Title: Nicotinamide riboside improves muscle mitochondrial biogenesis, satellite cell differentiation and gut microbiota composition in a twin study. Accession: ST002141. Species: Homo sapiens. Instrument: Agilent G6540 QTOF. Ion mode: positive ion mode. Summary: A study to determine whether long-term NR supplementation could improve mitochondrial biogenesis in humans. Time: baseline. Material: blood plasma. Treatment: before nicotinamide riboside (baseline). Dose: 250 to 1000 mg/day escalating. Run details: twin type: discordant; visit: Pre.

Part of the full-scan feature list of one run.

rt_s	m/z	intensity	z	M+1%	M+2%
563	266.221	4.2e2	-	-	-
564	214.254	5.2e2	-	-	-
564	84.960	4.0e2	-	-	-
565	139.049	4.8e2	-	-	-
565	142.948	3.9e2	-	-	-
565	193.931	4.0e2	-	-	-
566	251.184	4.3e2	-	-	-
566	658.508	3.8e2	-	-	-
566	395.356	3.7e2	-	-	-
566	125.107	1.8e3	-	-	-
566	171.149	4.3e2	-	-	-
567	496.423	7.3e2	-	-	-
567	226.159	5.7e2	-	-	-
567	193.972	4.2e2	-	-	-
567	243.287	4.2e2	-	-	-
567	322.287	4.0e2	-	-	-
567	136.931	3.7e2	-	-	-
568	225.131	7.7e2	-	-	-
568	105.954	1.5e3	-	-	-
568	664.459	7.5e2	-	-	-
569	211.002	3.9e2	-	-	-
570	364.339	5.9e2	-	-	-
570	146.081	5.6e2	-	-	-
570	227.175	5.5e2	-	-	-
570	123.055	5.7e2	-	-	-
570	103.050	5.3e2	-	-	-
571	129.101	6.6e2	-	-	-
571	614.485	5.0e2	-	-	-
571	275.934	4.2e2	-	-	-
571	226.179	5.0e2	-	-	-
571	312.362	4.4e2	-	-	-
572	212.149	5.6e2	-	-	-
572	239.081	5.3e2	-	-	-
573	279.159	6.7e2	-	-	-
573	340.353	4.8e2	-	-	-
573	174.955	3.8e2	-	-	-
573	181.169	3.8e2	-	-	-
574	658.509	5.0e2	-	-	-
574	422.330	4.2e2	-	-	-
574	169.061	3.8e2	-	-	-
575	123.085	7.3e2	-	-	-
575	111.055	4.6e2	-	-	-
575	234.956	4.1e2	-	-	-
576	244.191	7.8e2	-	-	-
577	350.325	6.1e2	-	-	-
577	229.199	5.3e2	-	-	-
577	439.382	4.7e2	-	-	-
577	393.290	4.7e2	-	-	-
578	336.325	6.8e2	-	-	-
578	924.013	5.9e2	-	-	-
578	124.039	5.2e2	-	-	-
578	366.370	4.1e2	-	-	-
579	211.088	4.2e2	-	-	-
580	395.166	6.0e2	-	-	-
580	237.233	5.7e2	-	-	-
581	212.146	6.1e2	-	-	-
581	243.287	4.3e2	-	-	-
581	291.908	3.9e2	-	-	-
581	272.234	4.9e2	-	-	-
582	195.185	5.9e2	-	-	-
582	570.460	4.7e2	-	-	-
582	143.118	4.2e2	-	-	-
582	149.023	1.1e3	-	-	-
584	226.159	6.8e2	-	-	-
584	325.201	5.0e2	-	-	-
584	139.049	3.9e2	-	-	-
584	226.179	4.2e2	-	-	-
584	340.350	4.1e2	-	-	-
585	157.170	5.1e2	-	-	-
586	227.172	5.9e2	-	-	-
586	312.367	4.3e2	-	-	-
586	162.127	4.0e2	-	-	-
587	199.129	4.5e2	-	-	-
587	372.348	3.9e2	-	-	-
587	322.284	4.4e2	-	-	-
587	584.469	3.8e2	-	-	-
588	382.381	1.1e3	-	-	-
588	137.071	5.5e2	-	-	-
588	364.340	3.9e2	-	-	-
588	422.331	4.1e2	-	-	-
590	227.177	6.4e2	-	-	-
590	369.384	4.8e2	-	-	-
591	146.080	6.3e2	-	-	-
591	424.366	4.5e2	-	-	-
591	196.125	4.5e2	-	-	-
592	182.985	1.2e3	-	-	-
592	358.369	4.7e2	-	-	-
592	239.081	4.8e2	-	-	-
592	424.359	4.7e2	-	-	-
593	214.254	4.9e2	-	-	-
593	90.935	3.8e2	-	-	-
593	139.049	3.7e2	-	-	-
594	123.055	6.3e2	-	-	-
594	336.326	5.2e2	-	-	-
594	166.121	3.8e2	-	-	-
595	229.198	5.0e2	-	-	-
595	408.367	4.6e2	-	-	-
595	468.385	3.8e2	-	-	-
595	199.132	8.2e2	-	-	-
595	234.999	5.6e2	-	-	-
